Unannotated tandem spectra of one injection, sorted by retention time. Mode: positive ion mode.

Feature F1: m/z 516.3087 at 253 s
# vs over 60%
126.026 337.255 462.270
# s 25 to 60%
159.121 355.266 480.279
# m 5 to 25%
133.105 135.121 145.105 147.121 149.137 161.136 163.115 173.135 175.115 175.153 177.130 185.135 189.132 199.151 208.067 209.136 211.151 213.166 227.146 227.182 295.244 300.129 309.261 319.245 320.249 338.259 356.269 463.271 464.271 481.283

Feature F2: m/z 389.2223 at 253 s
# vs over 60%
317.196 389.217
# m 5 to 25%
318.201
# w up to 5%
91.059 105.072 107.089 109.104 119.089 120.086 121.104 123.087 123.121 126.025 133.104 135.085 137.064 137.095 147.122 149.100 149.134 163.115 185.137 187.150 188.073 202.033 226.036 244.043 253.198 259.150 260.041 291.208 313.110 319.205 331.220 344.112 353.249

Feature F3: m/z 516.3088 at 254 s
# vs over 60%
126.026
# s 25 to 60%
208.067 337.255 462.269
# m 5 to 25%
107.089 120.086 121.105 133.106 145.106 147.120 157.104 159.120 161.136 162.141 163.114 173.135 175.116 175.151 177.129 185.137 187.150 197.136 199.152 211.153 213.168 227.145 229.160 300.129 309.262 314.144 319.246 338.257 355.266 356.269 463.272 480.279

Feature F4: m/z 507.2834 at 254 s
# vs over 60%
382.260
# s 25 to 60%
120.085 126.027 203.145 213.164 221.158
# m 5 to 25%
85.033 86.102 119.089 121.105 123.083 133.105 137.063 137.100 144.107 145.106 147.120 149.138 170.141 175.151 185.136 197.134 201.128 214.166 222.158 241.158 242.159 263.139 264.142 346.173 381.279 383.264 435.259 436.253 505.246 505.355

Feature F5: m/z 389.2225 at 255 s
# vs over 60%
317.195
# m 5 to 25%
95.090 105.076 109.106 121.106 130.069 133.104 139.117 149.098 153.096 161.063 163.114 202.037 214.037 242.032 244.046 260.040 285.112 318.199 331.211
# w up to 5%
86.102 109.068 120.084 123.086 131.089 135.120 137.064 137.098 183.120 186.039 229.170 230.028 261.042 313.111 353.251 355.122

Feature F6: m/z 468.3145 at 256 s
# vs over 60%
156.081 468.308
# s 25 to 60%
110.075
# m 5 to 25%
86.101 107.090 157.084 157.137 180.105 420.287 422.307 423.308 466.292
# w up to 5%
84.085 95.090 111.080 120.088 125.099 133.104 147.121 151.081 159.122 171.120 177.058 187.114 193.103 199.184 205.098 207.113 213.167 244.166 277.222 342.162 344.177 424.311 450.306 466.238

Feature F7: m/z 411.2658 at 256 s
# vs over 60%
177.058
# s 25 to 60%
131.075 145.032 147.049
# m 5 to 25%
117.037 149.062 163.080 178.062 235.148 249.151 265.155 279.239 357.259 408.276 409.226
# w up to 5%
95.086 97.105 119.050 119.088 120.086 121.070 121.106 123.047 125.099 135.119 146.036 146.067 148.043 149.098 153.096 161.066 161.103 165.092 171.106 218.123 237.081

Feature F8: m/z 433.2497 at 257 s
# vs over 60%
361.222
# m 5 to 25%
362.224
# w up to 5%
86.102 93.072 95.090 109.105 110.076 120.084 121.106 123.122 124.044 125.099 130.069 133.106 135.084 137.063 144.084 147.048 147.122 159.094 165.095 171.118 225.166 229.079 247.091 263.086 272.176 281.095 303.178 308.172 309.090 331.161 351.184 361.144 363.232 369.196

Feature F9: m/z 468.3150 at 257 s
# vs over 60%
156.081 468.309
# s 25 to 60%
110.075
# m 5 to 25%
157.083 422.303 423.304 466.294
# w up to 5%
83.065 86.102 95.065 107.090 109.106 111.078 112.091 120.086 121.107 125.099 133.104 145.106 147.119 155.110 157.136 161.135 171.119 180.106 185.131 217.136 244.168 245.132 277.218 295.231 404.293 420.289 424.317 425.319 450.299

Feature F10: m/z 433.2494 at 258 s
# vs over 60%
361.222 433.243
# m 5 to 25%
159.096 362.226
# w up to 5%
81.075 86.101 93.076 107.090 116.075 119.088 120.084 124.042 125.100 130.071 132.085 137.099 144.084 145.107 146.065 147.121 156.082 159.119 161.136 170.063 171.091 181.051 187.089 229.074 247.087 255.215 272.181 300.174 351.189 363.229 369.192 375.236

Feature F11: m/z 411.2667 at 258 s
# vs over 60%
85.034 123.048 249.152
# s 25 to 60%
149.062 221.158 351.181
# m 5 to 25%
84.085 93.072 95.091 100.080 103.081 116.074 121.068 124.053 131.074 133.105 137.062 144.105 145.031 147.047 147.119 163.078 164.085 177.058 201.093 215.106 222.158 229.160 231.142 250.157 255.086 265.156 267.160 277.222 352.186 409.227

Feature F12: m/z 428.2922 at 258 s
# vs over 60%
384.277
# s 25 to 60%
131.075 149.136 205.161 223.172 385.281
# m 5 to 25%
85.033 95.089 103.079 105.075 107.090 109.105 111.085 120.086 121.105 123.122 130.068 133.104 135.122 144.107 146.029 147.120 149.101 150.141 151.116 159.095 161.137 173.138 177.058 177.166 187.152 245.198 361.222 384.219 386.284 426.286

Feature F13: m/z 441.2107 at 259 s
# vs over 60%
177.058
# s 25 to 60%
145.032
# m 5 to 25%
178.063 265.157
# w up to 5%
117.037 146.036 149.064 248.132 266.161

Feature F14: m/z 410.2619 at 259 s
# vs over 60%
123.048 249.151
# s 25 to 60%
85.033
# m 5 to 25%
121.105 124.051 131.074 137.063 144.106 147.084 149.064 159.120 163.080 173.137 175.077 177.059 177.130 201.094 221.156 222.162 231.139 250.158 267.160 351.183
# w up to 5%
109.106 123.122 133.104 137.099 147.050 147.121 187.151 189.132 215.147 273.152 328.231 354.255 393.226

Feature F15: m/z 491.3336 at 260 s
# vs over 60%
184.076 185.168
# s 25 to 60%
86.101 120.085 213.164 279.174
# m 5 to 25%
72.086 85.034 109.107 116.074 121.107 133.107 139.115 147.119 155.110 159.120 166.091 173.133 186.173 199.186 202.114 214.166 227.179 233.166 247.208 261.161 263.144 265.218 275.202 293.215 345.148 349.147 367.156 491.340
# w up to 5%
125.002 125.101

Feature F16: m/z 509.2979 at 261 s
# vs over 60%
384.276
# s 25 to 60%
126.026 259.193 385.279
# m 5 to 25%
85.033 144.106 177.168 195.178 241.183 297.207 325.204 330.175 348.185 383.293
# w up to 5%
95.089 121.105 135.120 139.115 145.105 162.116 180.106 187.153 213.187 223.171 240.199 260.196 298.211 331.181 343.168 343.211 349.191 385.145 386.283 450.216 491.279 507.282

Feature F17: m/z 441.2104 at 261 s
# vs over 60%
177.058
# s 25 to 60%
145.032 269.193
# m 5 to 25%
117.038 178.062 206.122 251.183 265.159 297.190 315.200
# w up to 5%
86.102 116.073 131.075 137.063 146.036 147.121 149.064 150.061 159.120 161.100 171.122 173.135 195.116 229.158 235.171 241.200 248.131 252.185 270.200 287.205 297.157 316.206 343.166 422.147 439.321 441.213

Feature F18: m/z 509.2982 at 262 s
# vs over 60%
384.277
# s 25 to 60%
85.033 126.026 259.192
# m 5 to 25%
121.105 144.106 177.166 180.103 195.178 255.175 260.197 297.208 325.204 330.177 348.188 383.295 385.142 385.281
# w up to 5%
86.101 120.084 127.029 128.023 135.122 162.118 187.152 199.183 205.165 223.172 240.199 241.187 326.208 337.180 343.215 385.206 471.286 507.271

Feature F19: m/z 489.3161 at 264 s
# vs over 60%
233.168
# s 25 to 60%
86.101 120.085 261.163
# m 5 to 25%
116.075 229.158 234.171 262.166
# w up to 5%
70.071 87.104 117.077 121.089 199.184 230.161 374.248

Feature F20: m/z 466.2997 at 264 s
# vs over 60%
466.294
# s 25 to 60%
110.076 156.081 420.289
# m 5 to 25%
159.094 421.292 422.303
# w up to 5%
81.074 86.101 91.057 93.074 95.091 107.091 109.071 109.107 119.088 123.083 125.099 133.105 139.116 147.118 152.041 157.083 159.121 161.139 201.056 253.197 272.178 295.229 393.283 404.285 423.311 450.292 451.294 463.275 464.270

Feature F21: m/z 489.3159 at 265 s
# vs over 60%
233.168
# s 25 to 60%
86.101 116.075 120.085 261.163
# m 5 to 25%
121.089 229.158 234.171 262.166
# w up to 5%
87.104 117.078 199.185 230.160 235.175 374.245 419.228

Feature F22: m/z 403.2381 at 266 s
# vs over 60%
331.212 403.233
# m 5 to 25%
332.215
# w up to 5%
273.169 333.222

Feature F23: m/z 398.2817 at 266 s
# vs over 60%
131.074
# s 25 to 60%
331.211
# m 5 to 25%
99.089 103.079 132.076 133.067 133.105 135.121 147.084 149.103 151.078 163.080 175.079 197.097 201.097 243.176 263.081 343.249 396.254
# w up to 5%
81.076 93.076 117.091 120.084 121.105 147.124 161.135 169.103 185.140 219.140 271.173 344.250 348.287 364.285 365.312 379.239 395.245

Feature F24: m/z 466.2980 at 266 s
# vs over 60%
466.294
# s 25 to 60%
110.076 156.081 420.287
# m 5 to 25%
81.077 95.089 107.089 119.088 126.027 133.104 136.079 137.064 137.101 143.089 145.103 147.117 149.091 149.137 152.041 154.021 155.108 159.095 161.135 187.150 193.129 223.141 253.198 256.180 271.208 421.289 422.304 423.305 450.301 464.293
# w up to 5%
157.064 173.136

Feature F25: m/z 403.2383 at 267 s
# vs over 60%
331.211
# m 5 to 25%
332.215
# w up to 5%
273.171 333.216

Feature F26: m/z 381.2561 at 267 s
# vs over 60%
131.074
# m 5 to 25%
59.057 93.075 95.090 103.080 105.037 107.089 109.106 117.095 119.091 121.106 123.121 132.077 133.106 135.121 143.087 145.106 157.105 159.084 163.116 185.098 185.136 186.141 203.145 213.132 214.134 231.143 379.261
# w up to 5%
85.070 105.075 107.053 147.084 159.119 161.137 221.158 379.215

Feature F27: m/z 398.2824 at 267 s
# vs over 60%
131.074
# s 25 to 60%
331.212
# m 5 to 25%
103.080 117.096 132.077 175.137 361.289 364.289
# w up to 5%
59.056 95.091 99.085 104.082 110.074 121.105 129.074 133.068 135.120 137.063 147.083 147.121 159.119 171.103 173.102 189.119 201.133 219.144 263.085 344.258 346.276 362.292 363.302 365.315 379.292 381.312 395.244 396.239

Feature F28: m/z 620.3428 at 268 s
# vs over 60%
206.121 277.194 454.271 472.283
# s 25 to 60%
373.178 466.235 467.241
# m 5 to 25%
207.123 236.131 250.147 263.146 278.197 307.207 374.183 442.271 455.269 464.217 465.227 468.249 473.286 477.989 496.245 540.007 558.017 589.306 591.317 592.326 620.336
# w up to 5%
116.075 137.062 205.136 343.167 344.172 425.252 455.989 456.265

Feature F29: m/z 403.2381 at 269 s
# vs over 60%
331.212 403.233
# m 5 to 25%
332.216
# w up to 5%
273.171 333.218

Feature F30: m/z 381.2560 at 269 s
# vs over 60%
131.075
# s 25 to 60%
103.080
# m 5 to 25%
81.075 117.095 119.089 132.078 133.106 185.135 213.132 231.142 259.109 287.105 381.258
# w up to 5%
73.031 95.089 104.087 105.038 107.058 107.092 109.108 120.087 121.106 135.120 147.117 149.139 159.122 185.101 195.122 204.153 214.134 232.144 241.095 288.107 315.104 347.132 379.253

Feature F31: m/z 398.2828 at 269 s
# vs over 60%
131.074
# s 25 to 60%
331.212
# m 5 to 25%
103.080 117.095 132.078
# w up to 5%
59.058 72.087 73.033 79.061 81.074 85.070 95.090 99.087 107.090 117.077 120.089 121.071 121.107 133.077 133.107 135.087 135.122 145.105 149.083 159.121 175.143 189.120 344.268 346.276 361.290 363.301 364.288 379.299 381.262 381.316 396.244

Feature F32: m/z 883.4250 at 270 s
# vs over 60%
323.095 617.252
# s 25 to 60%
439.189 618.255
# m 5 to 25%
250.147 267.174 315.137 324.098 422.162 440.192 493.199 589.256 590.262 619.259 883.414
# w up to 5%
137.064 169.102 201.058 251.150 268.177 291.068 297.123 298.111 316.140 325.101 341.105 347.164 411.194 421.179 423.167 437.172 441.195 494.203 591.264 615.233 620.262

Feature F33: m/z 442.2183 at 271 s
# vs over 60%
137.064 323.094
# s 25 to 60%
250.147
# m 5 to 25%
72.085 111.083 130.070 130.089 131.076 133.105 138.068 151.081 151.116 177.059 179.073 201.059 206.123 251.153 251.185 256.063 263.075 267.173 291.069 296.109 298.116 315.138 324.100 353.250 422.165 423.178 439.188 440.198
# w up to 5%
107.090 147.122 205.139 268.182 316.139

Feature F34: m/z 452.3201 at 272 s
# vs over 60%
452.314
# s 25 to 60%
110.076 156.080
# m 5 to 25%
133.033 137.064 159.121 406.310 407.309 450.296
# w up to 5%
83.066 95.064 95.090 107.090 111.080 112.090 133.104 145.105 147.122 149.137 150.073 157.083 169.104 175.042 213.168 253.201 281.230 287.204 293.087 293.215 325.110 377.244 397.314 404.289 408.325 415.323 449.276

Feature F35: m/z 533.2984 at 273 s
# vs over 60%
533.292
# s 25 to 60%
126.026 408.280 483.358 501.369 519.381
# m 5 to 25%
84.088 85.034 95.090 116.077 129.105 130.091 135.120 137.100 144.103 145.104 147.119 157.080 159.120 162.116 199.151 203.085 204.083 209.137 211.151 217.071 227.147 229.162 247.171 319.250 337.258 372.184 407.287 409.279 411.214 531.275

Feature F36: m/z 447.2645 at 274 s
# vs over 60%
375.239 447.259
# m 5 to 25%
124.079 140.111 376.242
# w up to 5%
95.091 107.092 110.076 120.086 121.105 126.027 133.036 133.105 134.028 135.119 136.067 137.065 143.090 145.106 150.061 156.082 159.120 171.120 185.134 187.150 211.151 253.197 271.212 279.236 287.204 288.205 293.214 317.195 351.188 377.248 395.296

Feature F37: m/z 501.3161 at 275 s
# vs over 60%
245.168
# s 25 to 60%
98.101 217.173 273.163
# m 5 to 25%
86.102 116.075 132.085 134.101 218.175 229.158 246.171 274.167
# w up to 5%
87.107 99.104 108.051 110.076 120.085 126.028 133.089 135.104 159.120 161.137 185.136 199.152 208.065 230.161 247.172 275.171 337.259 345.147 386.245 398.312 462.269 463.275 498.317 499.298

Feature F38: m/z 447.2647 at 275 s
# vs over 60%
375.238 447.258
# m 5 to 25%
124.080 136.065 376.242
# w up to 5%
93.075 95.092 110.075 121.105 133.105 135.120 140.111 147.120 151.117 156.081 159.119 161.101 171.122 173.136 175.149 213.170 242.032 253.196 260.042 261.041 271.208 281.228 301.066 309.091 351.190 377.242 389.250 395.297 397.309 406.306 445.261

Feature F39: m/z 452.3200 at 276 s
# vs over 60%
452.314
# s 25 to 60%
110.075 156.081 406.309
# m 5 to 25%
109.106 145.105 147.121 271.208 407.308 449.261 450.298
# w up to 5%
95.065 95.091 107.089 111.079 112.092 119.088 121.103 125.099 135.124 151.118 157.085 157.105 159.120 161.136 171.122 173.140 185.134 211.153 213.169 253.200 254.200 269.195 283.206 408.324 415.320

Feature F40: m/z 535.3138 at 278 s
# vs over 60%
410.293 535.306
# s 25 to 60%
126.026
# m 5 to 25%
85.034 121.105 137.101 144.106 147.120 213.168 231.178 249.188 250.191 351.219 374.201 409.307 411.296 462.269
# w up to 5%
107.090 119.090 131.089 133.104 135.121 145.106 148.007 151.115 153.096 162.116 203.184 221.193 333.209 337.256 352.221 356.191 412.295 463.274 480.278

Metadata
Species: Mus musculus
Mass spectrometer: impact
Time: day 10 post-infection
Material: feces
Method: LC-MS C18 positive ESI, maXis Impact
Health: healthy
Latitude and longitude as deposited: 32.84 N, 117.26 W
Extract: 50% methanol
Treatment: uninfected control
Infection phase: post
Keywords: Chagas, fecal, Trypanosoma cruzi
MassIVE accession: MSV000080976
